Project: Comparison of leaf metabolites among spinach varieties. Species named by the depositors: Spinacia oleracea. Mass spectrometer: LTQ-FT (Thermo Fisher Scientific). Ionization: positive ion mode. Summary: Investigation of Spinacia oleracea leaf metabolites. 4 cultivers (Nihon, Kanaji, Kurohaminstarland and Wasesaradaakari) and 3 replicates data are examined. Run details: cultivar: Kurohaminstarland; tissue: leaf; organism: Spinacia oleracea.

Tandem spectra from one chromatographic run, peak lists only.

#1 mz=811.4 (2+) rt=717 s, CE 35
666.5:1202 671.6:324 680.2:4360 681.0:1003 723.0:1251 727.8:280 728.4:237 736.9:10000 737.9:447 788.3:1229 789.0:499 793.6:1056 994.5:310 995.4:347 1065.4:235 1066.5:632 1164.5:771 1165.6:1672 1166.4:241 1221.5:302 1222.5:860 1223.5:275

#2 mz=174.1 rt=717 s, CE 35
60.2:332 72.3:623 73.3:1077 114.3:717 115.2:10000 116.2:361 128.2:428 132.3:1170 143.8:226 153.3:443 156.1:1686 157.2:7017 164.9:747 165.9:208

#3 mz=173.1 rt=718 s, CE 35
59.4:1121 91.5:948 95.3:494 101.4:1962 102.2:376 112.5:587 114.3:1169 117.1:2925 127.2:1057 128.2:387 129.2:1190 130.3:4067 131.2:3350 132.0:6377 137.0:359 143.3:1133 145.2:5410 150.3:456 152.6:1425 155.1:10000 156.1:4082 163.8:7837

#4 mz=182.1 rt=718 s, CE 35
136.2:2688 165.1:10000

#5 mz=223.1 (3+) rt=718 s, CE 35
109.2:690 125.2:800 137.3:718 145.1:966 149.3:1427 152.1:10000 153.2:4211 163.1:770 165.3:674 177.1:7266 179.3:1060 180.7:944 187.3:1511 193.1:2175 195.2:8438 196.6:1882 200.5:1422 205.2:8418 207.2:8101 209.2:1656 213.7:1094 214.7:902

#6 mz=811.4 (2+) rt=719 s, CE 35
666.2:1084 667.0:297 680.0:1971 680.6:4016 722.8:1334 723.5:373 737.0:10000 738.0:440 788.5:2218 793.5:671 794.4:451 802.1:216 995.4:360 1065.5:349 1066.5:641 1164.4:638 1165.4:1479 1166.6:643 1221.5:336 1222.5:937 1223.6:269 1359.6:213

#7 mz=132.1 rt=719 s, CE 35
86.3:10000

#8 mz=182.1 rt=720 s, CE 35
136.2:2500 165.1:10000

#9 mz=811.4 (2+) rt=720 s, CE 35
308.2:273 666.2:1331 666.9:677 680.1:4497 681.0:1597 722.9:1301 728.0:837 736.7:10000 737.4:3240 788.5:2277 793.6:1169 994.4:279 995.4:284 1065.5:393 1066.5:786 1067.6:246 1164.6:776 1165.6:1827 1166.6:616 1221.9:477 1222.7:647 1223.6:262

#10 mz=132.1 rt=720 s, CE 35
86.3:10000

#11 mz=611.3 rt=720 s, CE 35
195.1:1011 196.3:697 236.2:648 237.3:611 365.2:760 366.2:813 367.3:725 368.3:595 369.4:507 370.2:624 397.2:3745 398.2:5576 399.2:8496 436.3:518 437.2:1015 438.3:686 448.3:2510 449.2:6333 450.3:10000 579.3:4651 593.2:740 594.2:563

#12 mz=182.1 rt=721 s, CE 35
136.2:2683 165.2:10000

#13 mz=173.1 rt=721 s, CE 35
57.3:949 59.4:3394 88.3:759 95.4:237 100.0:2456 101.1:753 113.5:1227 114.9:1185 117.1:4158 127.1:3323 128.2:552 129.2:1448 130.4:508 131.2:3350 132.3:1335 145.1:4854 155.2:10000 156.3:1322 158.2:928 163.7:4150

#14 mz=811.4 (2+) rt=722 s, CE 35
308.3:316 439.3:293 666.4:1636 671.5:281 680.2:5117 680.9:2213 722.9:2092 728.1:682 736.7:10000 737.4:4282 788.5:2585 789.4:258 793.5:920 995.5:465 1065.5:644 1066.5:1029 1164.6:1132 1165.5:2046 1166.5:679 1221.5:258 1222.5:973 1223.6:311

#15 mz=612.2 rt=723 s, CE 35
196.2:1021 237.1:632 366.1:1538 367.2:1285 368.3:729 369.2:1603 370.2:1229 397.3:2668 398.2:5747 399.2:6504 400.1:4084 431.1:772 437.2:1577 439.2:846 448.3:1111 449.2:4375 450.2:10000 451.3:2959 579.3:1277 580.2:3330 593.0:594 594.2:529

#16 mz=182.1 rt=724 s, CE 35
136.2:2688 165.2:10000

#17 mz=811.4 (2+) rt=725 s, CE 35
666.2:1178 667.0:338 679.9:1495 680.5:3760 722.9:983 723.5:322 727.8:464 737.0:10000 788.3:1101 789.2:514 793.6:736 802.2:252 994.5:224 995.4:222 1065.5:338 1066.5:391 1164.7:734 1165.5:1299 1166.5:575 1221.8:273 1222.6:673 1223.5:220

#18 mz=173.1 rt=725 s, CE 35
59.3:9351 95.3:322 97.1:555 101.0:2296 107.3:263 113.3:1815 114.7:3955 115.6:320 116.6:2539 117.3:7744 127.1:641 129.0:4924 130.3:2269 131.2:6724 132.0:2469 145.2:10000 153.2:1087 155.1:8252 156.1:1104 158.4:469 163.5:2209

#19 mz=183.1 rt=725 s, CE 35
136.2:1504 137.2:2443 165.2:5469 166.1:10000

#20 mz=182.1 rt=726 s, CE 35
136.2:2532 165.1:10000

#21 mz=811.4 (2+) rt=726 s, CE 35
308.2:290 665.9:533 666.7:1299 680.2:5684 681.0:1489 722.9:1667 723.7:340 727.6:504 736.8:10000 737.4:2886 788.5:2686 793.3:505 793.9:930 801.9:283 995.4:367 1065.4:441 1066.5:845 1164.5:1112 1165.5:2230 1166.5:526 1221.5:409 1222.4:760

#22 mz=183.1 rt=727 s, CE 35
136.2:1173 137.2:2603 165.2:4294 166.1:10000

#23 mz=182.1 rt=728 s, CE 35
136.2:2607 165.2:10000

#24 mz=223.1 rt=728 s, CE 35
109.3:1175 121.2:801 123.3:821 137.2:1147 152.1:9531 153.2:6914 159.1:1328 163.7:892 167.2:755 177.0:4993 178.8:1316 181.2:1909 182.2:1129 187.0:685 193.3:1268 195.0:10000 197.1:1407 205.1:5352 207.1:4614 208.3:956 213.4:977 214.7:792

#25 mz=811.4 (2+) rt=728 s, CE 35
308.2:268 666.2:1742 666.9:648 679.9:2019 680.5:4690 681.4:344 722.9:1809 727.9:603 736.4:2437 737.1:10000 788.4:2861 793.6:1011 794.4:315 995.4:327 1065.5:443 1066.5:567 1164.6:935 1165.5:1923 1166.5:690 1221.6:451 1222.6:765 1223.6:441

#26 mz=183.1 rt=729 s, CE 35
136.2:691 137.2:2571 142.1:434 165.2:2222 166.2:10000

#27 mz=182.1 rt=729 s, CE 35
136.2:2455 165.1:10000

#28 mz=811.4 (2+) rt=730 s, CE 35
666.2:1302 667.0:540 680.2:5342 680.9:1711 722.4:501 723.0:1405 727.7:251 728.3:274 736.7:10000 737.4:2646 788.4:2234 793.2:676 794.0:992 802.3:288 994.6:458 1065.4:480 1066.5:741 1164.5:1118 1165.5:1877 1166.5:580 1221.5:350 1222.5:648

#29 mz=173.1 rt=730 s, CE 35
57.4:1047 59.4:1742 89.8:971 97.2:1088 104.3:1536 113.3:1562 115.0:1045 117.2:1180 127.2:2137 129.1:2319 130.5:2834 131.4:5596 132.2:8950 143.1:1797 145.4:2988 148.0:457 150.0:1337 155.2:10000 156.3:3208 163.4:2793 164.3:1581 173.0:709

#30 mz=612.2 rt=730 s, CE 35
195.0:1389 196.3:1475 350.8:760 366.2:1482 368.3:725 369.2:732 370.2:830 397.3:2615 398.3:8984 399.2:8247 400.2:3264 436.0:1046 437.4:1573 438.2:1349 439.3:1420 448.4:1614 449.3:6035 450.2:10000 451.3:4993 579.3:2852 580.2:2010 594.3:1625

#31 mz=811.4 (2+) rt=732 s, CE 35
308.2:234 666.1:1271 666.9:512 680.3:6372 722.7:1017 723.4:413 727.7:454 728.4:293 736.3:2499 737.0:10000 788.2:1882 788.9:468 793.5:719 994.4:262 995.4:333 1065.4:443 1066.3:689 1164.6:1282 1165.5:1294 1166.5:535 1221.6:573 1222.5:575

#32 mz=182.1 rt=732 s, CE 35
136.2:2661 165.1:10000

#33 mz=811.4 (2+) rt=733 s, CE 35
666.2:1266 666.8:419 680.3:5503 681.0:1426 722.8:1357 727.7:293 728.6:341 736.3:1621 737.0:10000 737.8:299 788.3:1212 788.9:771 793.7:1071 801.9:422 995.5:344 1065.4:384 1066.5:710 1164.6:942 1165.5:1556 1166.6:599 1221.6:397 1222.7:789

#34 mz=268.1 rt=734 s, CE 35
136.2:10000

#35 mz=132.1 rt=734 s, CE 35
86.3:10000

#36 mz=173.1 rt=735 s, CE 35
59.3:1718 85.4:417 87.4:643 104.3:1555 113.2:2360 114.4:889 116.7:793 117.4:1774 127.2:1444 130.2:1904 131.3:3547 132.2:10000 141.4:665 143.0:513 145.1:2194 150.3:893 152.0:452 152.8:1229 155.1:4512 156.2:3813 163.8:865

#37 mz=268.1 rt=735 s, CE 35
136.2:10000

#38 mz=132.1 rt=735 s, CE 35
86.3:10000

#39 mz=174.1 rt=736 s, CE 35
96.4:909 102.3:1443 114.2:6372 115.4:692 118.4:1021 128.3:4429 130.4:637 132.1:10000 133.1:3000 137.3:1317 144.3:1703 146.3:1454 150.5:1953 151.2:776 153.0:2983 153.6:2218 156.2:8936 157.4:2035 159.3:1270 160.1:991 162.0:1605 165.0:1107

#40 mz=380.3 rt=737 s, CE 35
249.1:2330 311.9:10000

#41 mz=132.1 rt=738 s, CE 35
86.3:10000

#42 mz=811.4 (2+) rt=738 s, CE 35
308.2:313 666.3:1104 667.5:220 680.2:4963 680.9:1769 723.0:1232 728.1:504 728.8:220 736.8:10000 737.5:2905 788.5:2021 793.5:978 794.4:294 994.5:254 1065.6:423 1066.5:569 1164.7:880 1165.5:1267 1166.5:692 1222.6:594 1223.5:345

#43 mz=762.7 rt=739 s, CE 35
266.9:1991 335.7:604 352.0:1572 466.1:2056 559.0:892 625.0:661 627.4:4648 629.4:966 631.1:905 647.2:2778 656.7:6982 670.6:1610 697.0:10000 699.8:1317 726.3:1209 744.0:1127

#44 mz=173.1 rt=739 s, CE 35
59.3:2097 87.3:842 99.0:229 104.2:5205 113.2:1273 114.3:1638 115.1:568 117.2:2225 127.2:1345 130.5:2510 131.4:3574 132.2:10000 143.0:1015 143.8:584 145.3:1797 152.4:921 155.1:4048 156.2:4451 158.6:623 164.3:645 164.9:306

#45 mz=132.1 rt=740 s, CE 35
86.3:10000

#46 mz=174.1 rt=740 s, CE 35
60.3:706 102.1:1383 105.3:843 114.3:3430 115.1:600 118.3:1613 126.1:772 128.2:6963 129.4:1907 132.1:6729 133.1:2686 142.4:674 143.9:1655 145.2:914 146.3:1382 150.8:1146 153.4:3713 155.6:1627 156.3:10000 157.2:1888 161.9:384 165.3:5581

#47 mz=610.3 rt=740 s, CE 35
174.1:329 192.3:267 195.1:1520 196.1:554 236.1:742 237.2:609 337.2:270 365.2:821 366.2:1227 368.2:565 369.2:883 397.2:5854 398.2:8774 434.3:308 436.2:997 437.2:1497 448.2:6802 449.2:10000 577.2:676 578.3:3303 592.2:444 593.3:437

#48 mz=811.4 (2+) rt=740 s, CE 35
308.2:322 666.3:1027 666.9:322 679.8:1140 680.5:4597 681.4:222 722.7:809 727.9:214 728.6:326 736.9:10000 737.9:510 788.5:1647 793.6:956 995.5:406 1065.5:352 1066.4:704 1164.6:936 1165.5:1371 1166.6:573 1221.5:282 1222.5:594 1223.4:256

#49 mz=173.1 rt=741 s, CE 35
59.3:1658 69.9:255 87.3:588 104.3:6943 113.2:1210 114.2:936 115.2:880 117.2:1133 127.2:1501 128.3:645 129.3:690 130.2:1421 131.3:2395 132.2:10000 143.2:504 145.3:1930 152.1:410 155.1:4368 156.2:3784 164.2:622

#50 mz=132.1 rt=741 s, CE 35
86.2:10000

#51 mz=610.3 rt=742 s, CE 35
174.2:230 195.2:1333 196.2:549 224.1:242 236.1:557 237.3:258 337.3:330 349.4:204 365.2:728 366.2:1327 368.0:699 369.3:897 397.3:5039 398.2:10000 435.2:219 436.2:688 437.2:1274 448.1:4749 449.2:9932 578.2:3867 592.2:516 593.3:340

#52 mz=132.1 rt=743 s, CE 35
86.3:10000

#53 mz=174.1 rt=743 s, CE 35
114.3:3755 115.4:675 118.1:2018 125.2:745 128.2:5161 131.6:1318 132.4:6709 133.3:4688 135.0:872 143.7:1254 145.2:1077 146.1:1466 150.8:1026 153.0:10000 154.0:1710 155.3:1334 156.2:5562 157.3:1765 159.4:4221 162.1:1323 164.5:1414 165.3:3450

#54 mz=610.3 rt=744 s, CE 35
195.2:1510 196.3:552 224.2:320 236.2:867 337.3:304 365.2:741 366.2:1448 368.2:1035 369.2:1006 397.2:6377 398.2:9834 434.2:309 435.4:372 436.2:1196 437.1:1387 448.2:6660 449.3:10000 561.3:325 577.1:682 578.2:3867 592.2:562 593.2:404

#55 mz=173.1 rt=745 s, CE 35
59.4:2017 87.3:1047 95.2:674 99.2:598 104.3:4407 113.3:942 114.3:997 115.3:1138 117.1:1757 119.1:554 127.2:2361 128.3:1525 130.5:1476 131.5:3918 132.2:10000 142.3:862 145.1:3384 152.3:1617 155.1:3911 156.1:3394 158.4:588 164.0:2000

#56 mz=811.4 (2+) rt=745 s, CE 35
308.1:269 666.3:1272 666.9:278 679.8:743 680.4:4360 722.7:1368 723.5:577 728.2:331 736.9:10000 738.0:235 788.5:1614 793.6:1041 994.5:209 995.5:320 1065.4:495 1066.5:487 1067.6:208 1164.6:602 1165.5:1595 1166.5:364 1221.6:427 1222.6:717

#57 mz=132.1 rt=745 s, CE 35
86.3:10000

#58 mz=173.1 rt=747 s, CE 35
59.4:1288 87.2:931 97.0:677 99.3:724 104.2:3213 117.3:2505 127.3:2988 128.3:2350 129.4:836 130.4:2605 131.6:5688 132.3:10000 142.9:1302 145.2:3232 150.2:738 152.7:1639 155.2:7002 156.2:6289 159.6:704 164.1:2639

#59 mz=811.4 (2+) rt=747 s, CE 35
308.2:362 456.2:238 666.1:1338 666.9:565 680.4:6201 681.3:278 722.8:1443 723.5:335 727.7:394 728.5:270 736.8:10000 737.6:3066 788.5:2462 793.7:1038 1065.4:439 1066.3:597 1067.4:243 1164.7:1131 1165.5:1763 1166.5:850 1222.5:695 1223.6:308

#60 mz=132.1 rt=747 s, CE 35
86.3:10000

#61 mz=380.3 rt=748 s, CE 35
249.1:502 311.9:10000

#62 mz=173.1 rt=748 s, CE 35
59.3:1538 77.2:364 99.4:379 104.4:1221 113.1:633 115.2:628 117.1:1433 127.2:1205 128.2:435 129.3:548 130.5:1608 131.4:2703 132.1:10000 141.0:474 145.3:1736 149.8:678 152.6:1167 155.1:4724 156.2:3064 158.1:686 164.2:1810 173.0:598

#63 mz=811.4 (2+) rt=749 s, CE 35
666.2:1318 666.9:308 680.2:5791 680.9:1685 722.8:1425 723.5:536 728.1:559 736.7:10000 737.4:3879 787.8:279 788.5:2500 793.3:409 794.0:677 995.5:340 1065.5:443 1066.5:742 1164.5:770 1165.5:1891 1166.5:575 1221.5:425 1222.6:877 1223.5:267
